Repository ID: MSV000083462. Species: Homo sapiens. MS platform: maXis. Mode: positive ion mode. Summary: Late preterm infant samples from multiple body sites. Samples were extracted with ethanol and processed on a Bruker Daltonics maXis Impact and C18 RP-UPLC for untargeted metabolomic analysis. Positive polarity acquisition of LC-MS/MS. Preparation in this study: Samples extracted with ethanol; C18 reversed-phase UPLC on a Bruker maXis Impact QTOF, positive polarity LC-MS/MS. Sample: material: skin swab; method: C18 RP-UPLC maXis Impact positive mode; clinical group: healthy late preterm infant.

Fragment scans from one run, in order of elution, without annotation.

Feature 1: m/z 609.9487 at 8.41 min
[180.9943, 2808] [606.4042, 4385] [606.9195, 6489] [607.4305, 10000]

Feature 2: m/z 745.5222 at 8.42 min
[133.0891, 59] [309.2847, 71] [310.2905, 118] [337.1132, 66] [742.4807, 58] [743.4977, 75] [743.9335, 68] [745.5237, 10000]

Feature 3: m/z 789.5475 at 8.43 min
[309.2827, 413] [337.1120, 800] [365.1425, 513] [445.2387, 513] [475.3225, 334] [551.3351, 527] [786.5152, 366] [787.4714, 553] [787.5630, 474] [789.5509, 10000]

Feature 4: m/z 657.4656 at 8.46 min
[309.2798, 63] [310.2886, 70] [337.1131, 51] [655.4066, 61] [655.4515, 65] [657.4681, 10000]

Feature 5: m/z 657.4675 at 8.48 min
[309.2855, 61] [375.2074, 71] [611.4135, 81] [654.4103, 74] [654.4489, 68] [655.4254, 97] [657.4675, 10000]

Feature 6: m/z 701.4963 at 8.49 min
[365.1427, 258] [698.4532, 228] [699.4178, 260] [701.4952, 10000]

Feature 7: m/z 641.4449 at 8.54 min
[117.0900, 106] [177.1242, 95] [325.2048, 156] [337.1157, 133] [389.2624, 147] [505.3490, 95] [639.3773, 150] [639.4405, 251] [641.4460, 10000]

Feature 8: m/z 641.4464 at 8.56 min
[117.0907, 132] [325.2058, 165] [337.1130, 226] [389.2576, 117] [447.3015, 86] [505.3459, 86] [621.4317, 68] [638.9365, 69] [639.4191, 165] [641.4456, 10000]

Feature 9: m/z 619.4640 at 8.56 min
[351.9674, 842] [393.9774, 1699] [413.9839, 1039] [415.9807, 1169] [455.9966, 1390] [476.0017, 2219] [477.9976, 3940] [540.0164, 10000] [541.0177, 953] [558.0258, 3245]

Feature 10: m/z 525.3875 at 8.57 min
[251.0588, 330] [522.3591, 660] [523.3632, 2192] [525.3856, 10000]

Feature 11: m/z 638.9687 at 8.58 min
[117.0915, 10000] [233.1790, 4790] [309.2847, 6279] [310.2893, 6699] [325.2047, 8975] [337.1108, 5537] [447.3035, 4836] [505.3470, 5396] [563.3913, 8560] [637.3698, 4744]

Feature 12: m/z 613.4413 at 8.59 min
[317.1770, 501] [427.3674, 399] [610.3431, 524] [610.4124, 418] [610.9116, 216] [611.3502, 214] [611.4178, 1915] [611.9154, 1066] [613.4398, 10000]

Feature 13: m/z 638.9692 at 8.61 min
[117.0923, 7769] [175.1348, 5532] [233.1826, 5430] [325.2069, 10000] [337.1115, 5991] [389.2620, 9697] [505.3447, 5483] [635.4481, 5684] [637.3712, 5991] [637.4512, 7056]

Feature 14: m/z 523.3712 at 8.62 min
[309.2848, 1401] [521.3533, 3264] [523.3708, 10000]

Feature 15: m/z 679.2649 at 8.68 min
[337.1113, 4507] [338.1128, 1072] [365.1429, 10000] [366.1475, 2917] [367.1515, 447] [676.4547, 239] [677.4542, 1004]

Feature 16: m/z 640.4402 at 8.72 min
[325.2091, 439] [337.1126, 392] [637.3672, 292] [637.4176, 339] [637.4782, 361] [640.4363, 10000]

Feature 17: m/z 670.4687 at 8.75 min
[117.0936, 93] [233.1815, 85] [365.1423, 91] [447.2930, 93] [505.3474, 100] [667.4133, 217] [667.4647, 127] [667.5254, 175] [668.4276, 192] [670.4673, 10000]

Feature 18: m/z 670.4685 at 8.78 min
[157.1048, 78] [175.1363, 124] [389.2619, 91] [447.2946, 66] [505.3434, 122] [667.4172, 131] [667.5195, 78] [668.4493, 71] [668.5289, 104] [670.4688, 10000]

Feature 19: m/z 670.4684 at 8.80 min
[117.0934, 200] [186.1262, 67] [313.2015, 71] [389.2566, 86] [407.2144, 210] [447.3044, 79] [505.3445, 105] [617.3139, 74] [667.4069, 131] [670.4676, 10000]

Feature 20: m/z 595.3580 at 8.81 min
[465.2127, 250] [537.2785, 252] [538.2831, 211] [539.2935, 1115] [540.2520, 185] [540.2941, 502] [593.3380, 1664] [595.3571, 10000]

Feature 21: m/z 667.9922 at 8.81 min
[117.0943, 6475] [175.1370, 10000] [186.1279, 5308] [389.2627, 4019] [407.2186, 4478] [447.3023, 6104] [448.3051, 4263] [505.3467, 7026] [621.4252, 4631] [665.5010, 4172]

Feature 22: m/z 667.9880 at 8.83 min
[117.0913, 4243] [175.1331, 9282] [186.1282, 4355] [233.1806, 4280] [389.2592, 10000] [407.2151, 5264] [447.3058, 4773] [505.3480, 5039] [563.3878, 8521] [664.4630, 4431]

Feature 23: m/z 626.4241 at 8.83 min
[478.9996, 279] [540.0095, 253] [541.0156, 865] [542.0176, 230] [559.0266, 334] [622.0392, 424] [623.0438, 10000] [623.3967, 391] [624.0450, 3037] [626.4221, 2778]

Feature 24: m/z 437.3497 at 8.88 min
[109.1028, 235] [135.0847, 237] [149.0961, 321] [173.1367, 174] [187.1493, 204] [287.2409, 450] [419.3438, 204] [420.3376, 230] [423.3642, 193] [437.3496, 10000]

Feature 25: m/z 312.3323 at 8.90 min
[105.0344, 4373] [115.9677, 527] [116.9715, 972] [135.0834, 1533] [139.9887, 555] [149.0626, 10000] [312.3305, 5283]

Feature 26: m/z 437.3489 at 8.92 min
[109.0960, 387] [123.1178, 382] [135.1210, 439] [149.0974, 694] [149.1369, 672] [187.1514, 378] [233.1946, 628] [235.1733, 470] [287.2418, 1252] [437.3488, 10000]

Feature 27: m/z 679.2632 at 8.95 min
[108.0864, 397] [117.0931, 981] [157.1258, 305] [175.1376, 486] [337.1103, 4307] [338.1151, 839] [365.1425, 10000] [366.1452, 2615] [367.1496, 384] [677.4024, 274]

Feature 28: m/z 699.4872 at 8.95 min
[117.0911, 160] [157.1050, 87] [175.1334, 187] [311.2984, 100] [389.2623, 148] [447.3013, 118] [505.3407, 164] [563.3773, 125] [697.4688, 107] [699.4886, 10000]

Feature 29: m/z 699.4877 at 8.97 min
[99.0814, 72] [117.0928, 95] [175.1387, 75] [389.2580, 77] [447.3008, 135] [459.3434, 62] [505.3497, 74] [563.3892, 105] [621.4268, 72] [699.4869, 10000]

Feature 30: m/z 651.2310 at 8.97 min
[337.1105, 10000] [338.1129, 1860] [339.1133, 259] [648.4318, 211]

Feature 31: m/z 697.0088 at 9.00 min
[117.0917, 5859] [157.1050, 8384] [371.2454, 5264] [389.2552, 8457] [447.3037, 10000] [505.3425, 8384] [563.3766, 7510] [621.4238, 6704] [679.4726, 7754] [695.4758, 5264]

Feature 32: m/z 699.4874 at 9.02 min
[117.0920, 153] [175.1381, 92] [384.3351, 71] [389.2583, 182] [447.2974, 99] [505.3428, 108] [563.3773, 64] [621.4222, 111] [679.4701, 66] [699.4864, 10000]

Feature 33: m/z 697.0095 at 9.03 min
[175.1360, 10000] [384.3340, 6904] [389.2571, 6938] [401.3587, 4829] [447.3006, 7686] [505.3479, 8232] [506.3485, 5103] [563.3829, 8945] [621.4223, 6699] [693.4698, 6699]

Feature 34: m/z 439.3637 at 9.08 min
[107.0859, 434] [121.1044, 417] [123.1198, 392] [135.1191, 566] [137.1346, 456] [149.0993, 732] [187.1476, 422] [205.1625, 439] [233.1556, 775] [439.3643, 10000]

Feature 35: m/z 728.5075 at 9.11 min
[505.3371, 582] [724.6023, 497] [724.9726, 2485] [725.4993, 2947] [725.6230, 567] [725.8412, 3860] [725.9960, 562] [726.1765, 2810] [726.5045, 1450] [728.5098, 10000]

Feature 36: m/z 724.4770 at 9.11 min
[117.0923, 1575] [215.1503, 1034] [519.2659, 974] [593.3276, 961] [621.3324, 3833] [722.0078, 961] [724.4779, 10000]

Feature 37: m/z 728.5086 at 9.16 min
[447.2957, 130] [563.3831, 189] [621.4320, 102] [679.4776, 105] [724.9775, 162] [725.4962, 396] [725.8411, 396] [726.1780, 273] [726.5085, 280] [728.5076, 10000]

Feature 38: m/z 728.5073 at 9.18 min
[117.0928, 126] [389.2581, 128] [447.3005, 138] [505.3423, 172] [621.4257, 140] [725.4995, 234] [725.8452, 272] [726.1851, 163] [726.5078, 117] [728.5081, 10000]

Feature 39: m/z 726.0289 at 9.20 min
[175.1346, 3745] [389.2556, 4829] [447.3008, 4856] [505.3435, 5269] [563.3813, 5199] [621.4248, 3539] [679.4679, 3445] [723.4034, 10000] [724.4046, 4446] [724.4767, 6987]

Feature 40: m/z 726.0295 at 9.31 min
[115.0770, 1271] [117.0928, 933] [186.1281, 941] [337.1096, 2173] [389.2599, 1216] [447.2956, 808] [563.3760, 792] [667.3469, 1820] [723.4033, 10000] [724.4097, 5293]

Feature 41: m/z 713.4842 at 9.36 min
[115.0769, 707] [117.0912, 537] [337.1122, 453] [387.2363, 265] [447.2980, 297] [505.3391, 459] [690.4797, 271] [690.9867, 401] [711.4490, 474] [713.4828, 10000]

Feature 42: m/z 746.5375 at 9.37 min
[117.0926, 7534] [175.1352, 4805] [186.1269, 3074] [331.2163, 3359] [389.2559, 7134] [447.2989, 10000] [505.3388, 6650] [563.3841, 6606] [621.4284, 5259] [679.4714, 4214]

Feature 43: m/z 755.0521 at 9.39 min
[117.0920, 5562] [186.1263, 4944] [331.2157, 5210] [389.2571, 9888] [447.2975, 9692] [505.3448, 10000] [563.3829, 9912] [621.4236, 7339] [679.4720, 7119] [737.5080, 5361]

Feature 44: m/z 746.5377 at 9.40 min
[117.0922, 8887] [175.1357, 6929] [331.2143, 3667] [389.2568, 8701] [447.2986, 10000] [505.3429, 8638] [563.3843, 8022] [621.4277, 6782] [679.4721, 5781] [737.5089, 3865]

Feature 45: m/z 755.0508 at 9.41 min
[117.0912, 5972] [175.1366, 6201] [186.1272, 9072] [233.1787, 7407] [389.2547, 10000] [447.2989, 8608] [505.3414, 9556] [563.3795, 8818] [621.4331, 5356] [679.4708, 7471]

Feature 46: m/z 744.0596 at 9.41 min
[117.0923, 7051] [157.1045, 4150] [175.1357, 5767] [389.2563, 10000] [447.2985, 9136] [505.3415, 9233] [563.3834, 7524] [621.4247, 7266] [679.4638, 4897] [737.5118, 3835]

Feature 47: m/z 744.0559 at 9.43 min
[115.0766, 4919] [117.0920, 5283] [175.1349, 5732] [389.2570, 8496] [447.2996, 10000] [505.3413, 6602] [563.3863, 6567] [621.4282, 6206] [679.4695, 4287] [737.5117, 4419]

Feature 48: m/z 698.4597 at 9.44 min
[87.0465, 308] [101.0634, 444] [384.3307, 524] [675.4619, 592] [675.9655, 505] [676.4819, 384] [695.4213, 403] [698.4609, 10000]

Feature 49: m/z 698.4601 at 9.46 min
[87.0443, 564] [337.1088, 669] [384.3388, 595] [675.4532, 525] [675.9547, 494] [698.4574, 10000]

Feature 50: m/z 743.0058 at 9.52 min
[115.0767, 1217] [117.0924, 797] [175.1360, 802] [389.2555, 867] [445.2808, 811] [447.2990, 1125] [563.3826, 850] [621.4234, 874] [741.4950, 792] [743.0049, 10000]

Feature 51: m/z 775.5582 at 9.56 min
[117.0925, 8184] [175.1355, 6328] [233.1770, 3477] [389.2565, 7651] [447.2995, 10000] [505.3412, 7876] [563.3843, 6680] [621.4270, 6182] [679.4670, 5381] [737.5140, 4058]

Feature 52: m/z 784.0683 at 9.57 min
[117.0915, 5142] [175.1330, 5142] [186.1285, 3640] [389.2542, 6079] [447.3000, 10000] [505.3375, 4565] [563.3828, 7998] [621.4255, 5435] [679.4710, 6411] [737.5159, 4006]

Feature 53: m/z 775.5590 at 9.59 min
[117.0916, 7593] [175.1357, 5527] [186.1270, 3921] [389.2558, 6992] [447.2994, 10000] [505.3408, 8379] [563.3827, 6714] [621.4272, 5723] [679.4705, 4358] [737.5131, 5146]

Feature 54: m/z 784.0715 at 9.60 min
[117.0928, 7891] [157.1035, 4329] [175.1367, 6323] [389.2577, 5449] [447.2972, 7334] [505.3405, 8618] [563.3823, 10000] [621.4262, 7388] [679.4680, 4478] [737.5135, 5244]

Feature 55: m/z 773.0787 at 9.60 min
[117.0921, 7422] [175.1349, 4595] [233.1772, 3521] [389.2563, 8862] [447.2992, 10000] [505.3410, 7344] [563.3841, 7119] [621.4256, 6660] [679.4672, 5278] [737.5145, 5112]

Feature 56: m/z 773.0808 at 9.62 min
[115.0756, 4712] [117.0919, 7539] [175.1353, 6489] [389.2554, 8926] [447.2971, 10000] [505.3410, 8213] [563.3832, 7222] [621.4252, 6685] [679.4700, 6060] [737.5129, 4246]

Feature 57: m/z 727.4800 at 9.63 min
[99.0832, 658] [117.0930, 733] [417.2505, 437] [704.4713, 994] [705.4889, 517] [723.8195, 562] [724.3449, 402] [725.5023, 1884] [725.8347, 3103] [727.4810, 10000]

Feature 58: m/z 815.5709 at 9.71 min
[157.1051, 223] [175.1337, 193] [244.1685, 231] [337.1052, 434] [447.2970, 203] [583.8860, 166] [621.4163, 160] [815.5692, 10000]

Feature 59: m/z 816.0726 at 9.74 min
[186.1255, 170] [389.2545, 164] [447.3064, 248] [505.3433, 133] [563.3811, 190] [621.4255, 161] [679.4715, 188] [737.5131, 103] [814.5629, 552] [816.0712, 10000]

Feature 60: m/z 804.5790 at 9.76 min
[117.0923, 9468] [175.1340, 9272] [233.1775, 4827] [389.2547, 7827] [447.2977, 10000] [505.3393, 9126] [563.3800, 7905] [621.4221, 5552] [679.4641, 5376] [737.5079, 4658]

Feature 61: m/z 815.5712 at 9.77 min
[175.1351, 88] [186.1271, 134] [389.2569, 95] [447.2977, 173] [505.3440, 149] [563.3833, 120] [621.4253, 97] [679.4717, 125] [795.5506, 67] [815.5701, 10000]

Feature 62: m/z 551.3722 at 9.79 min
[155.0778, 408] [174.0742, 1018] [175.0730, 535] [203.0987, 624] [209.0358, 573] [232.1180, 695] [249.0627, 1234] [425.1983, 465] [494.0074, 446] [551.3767, 10000]

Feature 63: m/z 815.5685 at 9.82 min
[117.0927, 117] [175.1333, 106] [186.1282, 117] [389.2571, 142] [447.2973, 178] [505.3384, 124] [563.3795, 151] [621.4309, 152] [679.4647, 125] [815.5690, 10000]

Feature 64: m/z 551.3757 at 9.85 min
[154.0597, 737] [155.0771, 570] [175.0717, 996] [203.0984, 1159] [204.0914, 580] [232.1124, 632] [249.0648, 714] [261.1378, 685] [389.2548, 484] [551.3741, 10000]

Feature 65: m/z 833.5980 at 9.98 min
[117.0916, 7129] [175.1342, 6118] [186.1267, 4595] [389.2544, 5430] [447.2994, 10000] [505.3419, 6626] [563.3798, 6421] [621.4246, 6460] [679.4662, 5752] [737.5090, 4939]

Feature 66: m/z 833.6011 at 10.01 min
[117.0919, 8384] [175.1357, 6284] [389.2541, 6948] [447.2983, 10000] [505.3385, 8184] [563.3815, 7676] [621.4241, 7642] [679.4707, 7266] [737.5096, 5039] [795.5541, 5049]

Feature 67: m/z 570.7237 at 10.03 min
[155.0800, 196] [174.0726, 341] [175.0736, 292] [183.0802, 206] [203.0941, 373] [232.1139, 262] [249.0596, 303] [307.1073, 252] [481.2417, 225] [570.7232, 10000]

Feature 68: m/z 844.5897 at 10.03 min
[157.1225, 101] [175.1358, 167] [337.1118, 90] [389.2593, 172] [505.3364, 101] [506.3432, 97] [563.3796, 113] [737.5210, 90] [795.5647, 151] [844.5907, 10000]

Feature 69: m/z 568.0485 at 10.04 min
[155.0814, 10000] [174.0732, 8076] [175.0715, 4548] [203.0936, 7407] [204.0924, 4607] [232.1121, 6094] [249.0693, 7261] [282.2880, 7466] [310.3125, 4548] [565.3417, 3352]

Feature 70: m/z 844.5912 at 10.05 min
[99.0812, 108] [117.0913, 124] [175.1337, 128] [186.1275, 122] [447.2971, 145] [505.3394, 228] [563.3821, 162] [621.4278, 147] [795.5543, 125] [844.5907, 10000]

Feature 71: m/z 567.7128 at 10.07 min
[154.0589, 4246] [155.0801, 8779] [174.0732, 3706] [232.1145, 10000] [249.0646, 4390] [261.1370, 5254] [282.2802, 5938] [299.3071, 2986] [310.3146, 9819] [327.3426, 4172]

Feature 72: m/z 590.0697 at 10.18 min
[174.0756, 193] [175.0747, 293] [203.0925, 185] [204.0947, 182] [232.1178, 197] [249.0677, 130] [261.1377, 149] [445.2872, 148] [447.2940, 132] [590.0696, 10000]

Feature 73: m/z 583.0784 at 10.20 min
[351.2265, 3472] [380.2487, 5454] [389.2543, 10000] [409.2733, 5752] [438.2923, 6870] [447.2988, 6045] [467.3134, 4248] [496.3326, 4009] [505.3405, 3557] [563.3795, 4241]

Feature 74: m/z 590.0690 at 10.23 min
[174.0718, 327] [203.0981, 269] [232.1166, 169] [249.0667, 231] [262.1344, 135] [447.3006, 130] [505.3457, 188] [539.2788, 161] [563.3717, 120] [590.0699, 10000]

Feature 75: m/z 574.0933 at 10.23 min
[87.0439, 4128] [108.0865, 10000] [115.0757, 4377] [117.0914, 8354] [157.1226, 3774] [175.1345, 4788] [389.2549, 6494] [447.2959, 8623] [505.3423, 6660] [563.3820, 3611]

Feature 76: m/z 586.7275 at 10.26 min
[117.0912, 6611] [155.0801, 5713] [174.0724, 7593] [232.1164, 8652] [261.1345, 5503] [380.2495, 5078] [389.2540, 10000] [409.7716, 6245] [447.2963, 7090] [505.3362, 5161]

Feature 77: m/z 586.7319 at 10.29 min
[117.0907, 6260] [155.0828, 5210] [174.0760, 10000] [203.0960, 7456] [233.1122, 5298] [261.1338, 4551] [313.2044, 4851] [389.2540, 7065] [447.2948, 8501] [505.3452, 5000]

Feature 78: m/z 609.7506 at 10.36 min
[87.0446, 151] [155.0802, 165] [174.0749, 182] [203.0977, 160] [232.1163, 156] [389.2526, 178] [409.2716, 253] [438.2857, 134] [447.2949, 196] [609.7512, 10000]

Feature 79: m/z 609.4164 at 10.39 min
[155.0798, 117] [174.0733, 226] [203.0923, 172] [232.1143, 283] [380.2502, 112] [389.2543, 252] [447.2990, 144] [496.3371, 120] [505.3330, 219] [609.4165, 10000]

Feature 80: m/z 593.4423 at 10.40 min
[108.0863, 10000] [115.0752, 5879] [117.0920, 7295] [157.1229, 4485] [175.1339, 6987] [233.1772, 5259] [389.2545, 6455] [447.2985, 6528] [505.3398, 6553] [563.3790, 4697]

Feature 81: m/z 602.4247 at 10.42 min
[117.0915, 5190] [313.2000, 3936] [380.2522, 5811] [389.2531, 7378] [409.2715, 6245] [438.2932, 7065] [447.2966, 10000] [467.3123, 6714] [496.3326, 4302] [505.3383, 6299]

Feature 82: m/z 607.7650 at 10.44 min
[174.0731, 10000] [203.0938, 7925] [232.1187, 8828] [261.1369, 8521] [380.2478, 5938] [389.2516, 7769] [447.2953, 6445] [467.3110, 5098] [505.3421, 5054] [563.3770, 5229]

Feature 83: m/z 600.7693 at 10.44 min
[117.0918, 5874] [380.2500, 6064] [389.2537, 7090] [409.2719, 9409] [409.7732, 5620] [438.2896, 8770] [447.2966, 10000] [467.3118, 8804] [496.3357, 5801] [505.3365, 6768]

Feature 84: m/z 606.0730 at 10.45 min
[117.0921, 9082] [155.0789, 10000] [380.2477, 9194] [389.2541, 9927] [409.2727, 9062] [409.7738, 9570] [438.2949, 7563] [438.7953, 7490] [447.2928, 9512] [467.8156, 8223]

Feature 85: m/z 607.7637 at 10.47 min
[155.0790, 4204] [174.0738, 8379] [175.0730, 3701] [203.0924, 6719] [232.1160, 10000] [389.2541, 4333] [409.2682, 4707] [447.2994, 6836] [505.3385, 4058] [563.3911, 3831]

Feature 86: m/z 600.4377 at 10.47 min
[117.0919, 5059] [175.1343, 4316] [380.2481, 8237] [389.2541, 8755] [409.2696, 7876] [438.2939, 8477] [438.7945, 4890] [447.2954, 10000] [467.3116, 5713] [496.3317, 4578]

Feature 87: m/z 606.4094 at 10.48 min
[117.0927, 7148] [155.0795, 9902] [174.0737, 6147] [203.0931, 6831] [232.1163, 8413] [261.1376, 7319] [389.2586, 6318] [409.2745, 7002] [438.7876, 5854] [447.2966, 10000]

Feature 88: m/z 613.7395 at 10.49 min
[117.0918, 640] [307.1130, 522] [389.2574, 698] [505.3377, 778] [563.3834, 536] [609.7545, 1143] [610.0864, 8140] [610.4209, 10000] [610.7549, 4492] [611.0965, 939]

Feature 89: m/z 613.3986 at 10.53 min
[108.0875, 478] [117.0921, 524] [175.1347, 626] [389.2492, 414] [609.4217, 902] [609.7508, 4714] [610.0869, 10000] [610.4197, 4822] [610.7588, 1356] [611.0903, 572]

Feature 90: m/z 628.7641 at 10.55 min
[115.0746, 296] [155.0806, 158] [203.0949, 231] [232.1123, 193] [389.2597, 240] [447.2980, 193] [505.3346, 198] [563.3820, 295] [621.4230, 258] [628.7639, 10000]

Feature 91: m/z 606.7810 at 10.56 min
[79.0648, 2123] [87.0437, 4570] [99.0819, 4207] [108.0849, 1702] [115.0770, 4626] [117.0921, 10000] [174.0723, 2659] [175.1328, 7114] [439.2915, 1893] [447.2889, 2925]

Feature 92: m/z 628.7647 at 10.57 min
[115.0761, 281] [117.0915, 222] [155.0802, 257] [174.0749, 296] [438.2909, 246] [447.2921, 266] [505.3419, 207] [563.3812, 296] [621.4196, 243] [628.7635, 10000]

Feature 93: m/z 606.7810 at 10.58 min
[87.0431, 3606] [97.0649, 1709] [99.0811, 3591] [108.0871, 1709] [117.0917, 10000] [157.1211, 2123] [174.0724, 1255] [175.1345, 8169] [203.0953, 1322] [233.1783, 2576]

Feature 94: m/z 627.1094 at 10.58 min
[174.0710, 1034] [232.1202, 917] [389.2498, 912] [447.2943, 1255] [467.3107, 1165] [542.0131, 1241] [621.4218, 853] [624.0356, 10000] [624.3855, 944] [625.0365, 1318]

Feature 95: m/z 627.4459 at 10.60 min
[174.0737, 2329] [203.0927, 2710] [261.1373, 2185] [389.2509, 3120] [409.2722, 2006] [438.2901, 1906] [447.2983, 2610] [467.3083, 2998] [624.0369, 10000] [625.0441, 1963]

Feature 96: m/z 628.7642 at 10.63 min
[203.0944, 162] [232.1178, 162] [380.2487, 155] [389.2514, 164] [438.2915, 201] [447.2956, 258] [467.3076, 187] [563.3800, 169] [621.4213, 174] [628.7630, 10000]

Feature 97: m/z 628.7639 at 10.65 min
[174.0740, 163] [203.0934, 155] [380.2500, 166] [389.2549, 266] [447.2953, 182] [467.3152, 279] [505.3375, 207] [563.3817, 206] [621.4232, 231] [628.7631, 10000]

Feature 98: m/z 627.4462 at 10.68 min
[174.0730, 2800] [232.1147, 2888] [389.2535, 3972] [409.2682, 3931] [447.2947, 4175] [467.3120, 2888] [505.3351, 3774] [563.3806, 3472] [621.4194, 3147] [624.0374, 10000]

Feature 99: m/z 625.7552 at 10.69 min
[447.2977, 474] [475.9978, 469] [477.9951, 469] [505.3404, 461] [540.0084, 1360] [541.0126, 931] [558.0201, 558] [622.0325, 9194] [623.0365, 10000] [624.0370, 1748]

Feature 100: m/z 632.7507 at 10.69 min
[174.0738, 222] [286.8819, 233] [621.4293, 225] [628.7597, 629] [629.0965, 5815] [629.4336, 10000] [629.7671, 5498] [630.0986, 1884] [630.4364, 544]

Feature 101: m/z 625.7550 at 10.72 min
[393.9744, 469] [467.3078, 436] [475.9967, 534] [477.9921, 649] [540.0104, 1477] [541.0144, 865] [558.0184, 728] [622.0338, 9546] [623.0353, 10000] [624.0391, 1783]

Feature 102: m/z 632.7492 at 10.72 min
[286.8848, 391] [628.7614, 546] [629.0987, 5879] [629.4332, 10000] [629.7675, 5171] [630.1049, 1545] [630.4344, 630]

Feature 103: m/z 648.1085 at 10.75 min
[115.0775, 403] [115.9637, 424] [233.1788, 529] [337.1092, 8838] [338.1137, 1236] [438.2943, 435] [648.1121, 10000]

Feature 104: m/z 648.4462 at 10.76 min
[174.0736, 363] [175.1342, 279] [337.1071, 5266] [338.1096, 710] [447.2932, 334] [467.3083, 299] [496.3380, 546] [505.3375, 321] [621.4228, 334] [648.4453, 10000]

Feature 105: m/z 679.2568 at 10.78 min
[243.1016, 322] [270.8705, 439] [288.8829, 549] [290.8804, 403] [292.8748, 330] [337.1086, 4119] [338.1082, 936] [365.1390, 10000] [366.1440, 1241] [677.4128, 977]

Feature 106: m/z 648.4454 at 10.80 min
[117.0905, 182] [337.1081, 2167] [338.1110, 346] [389.2543, 248] [409.2636, 307] [445.2835, 178] [447.2943, 308] [563.3788, 219] [621.4130, 275] [648.4461, 10000]

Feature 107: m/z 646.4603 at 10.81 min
[203.0954, 3491] [232.1143, 4214] [337.1093, 10000] [380.2483, 3472] [389.2516, 3430] [409.2683, 4792] [438.2889, 3945] [447.2976, 8804] [467.3123, 4133] [505.3353, 3574]

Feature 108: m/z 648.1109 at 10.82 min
[117.0910, 210] [337.1068, 1000] [380.2498, 202] [389.2530, 306] [438.2915, 309] [447.2921, 388] [505.3373, 295] [563.3846, 218] [621.4216, 193] [648.1105, 10000]

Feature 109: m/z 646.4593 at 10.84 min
[175.1348, 5073] [337.1073, 10000] [389.2539, 6982] [409.2690, 9834] [438.2870, 6138] [447.2963, 7212] [496.3305, 5073] [505.3372, 6831] [563.3817, 6768] [621.4231, 8228]

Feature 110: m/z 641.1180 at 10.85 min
[380.2491, 7437] [389.2558, 7183] [409.2713, 10000] [409.7719, 5742] [438.2919, 6772] [447.2956, 8945] [467.3136, 7354] [496.3331, 4851] [505.3398, 5176] [621.4218, 4336]

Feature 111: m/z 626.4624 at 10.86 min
[99.0819, 285] [115.0766, 292] [117.0922, 851] [175.1352, 509] [478.9937, 418] [541.0129, 1060] [559.0238, 511] [623.0356, 10000] [623.3810, 284] [624.0394, 2218]

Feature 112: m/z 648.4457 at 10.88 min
[337.1084, 372] [380.2502, 220] [389.2529, 289] [438.2927, 235] [447.2954, 313] [467.3120, 209] [505.3387, 237] [563.3804, 225] [621.4202, 202] [648.4456, 10000]

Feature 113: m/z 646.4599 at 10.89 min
[337.1092, 5234] [380.2492, 5244] [389.2504, 6299] [409.2690, 8115] [438.2909, 8745] [447.2986, 8013] [496.3346, 5107] [505.3358, 8115] [563.3813, 9062] [621.4270, 10000]

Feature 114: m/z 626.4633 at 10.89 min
[99.0821, 314] [115.0749, 319] [117.0918, 1077] [175.1325, 489] [478.9932, 381] [541.0132, 719] [559.0235, 338] [623.0367, 10000] [623.3798, 376] [624.0386, 2898]

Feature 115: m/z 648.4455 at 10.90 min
[337.1068, 542] [380.2472, 196] [389.2548, 293] [409.2719, 253] [438.2901, 254] [447.2971, 269] [505.3389, 186] [563.3795, 270] [621.4224, 280] [648.4445, 10000]

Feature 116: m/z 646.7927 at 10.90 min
[337.1067, 6616] [380.2498, 7109] [389.2557, 6597] [409.2702, 5723] [438.2932, 6357] [447.2935, 10000] [467.3126, 5732] [505.3344, 6846] [563.3788, 6128] [621.4191, 7568]

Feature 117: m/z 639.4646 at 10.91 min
[351.2270, 5278] [380.2464, 6782] [389.2520, 6958] [409.2697, 9429] [438.2914, 10000] [447.2979, 9126] [467.3121, 6958] [496.3317, 6265] [505.3402, 5684] [525.3560, 5698]

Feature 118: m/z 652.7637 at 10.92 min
[337.1075, 7617] [338.1134, 1686] [505.3414, 682] [621.4270, 609] [648.7769, 1586] [649.1155, 10000] [649.4482, 7148] [649.7815, 3396] [650.1088, 626] [652.7692, 732]
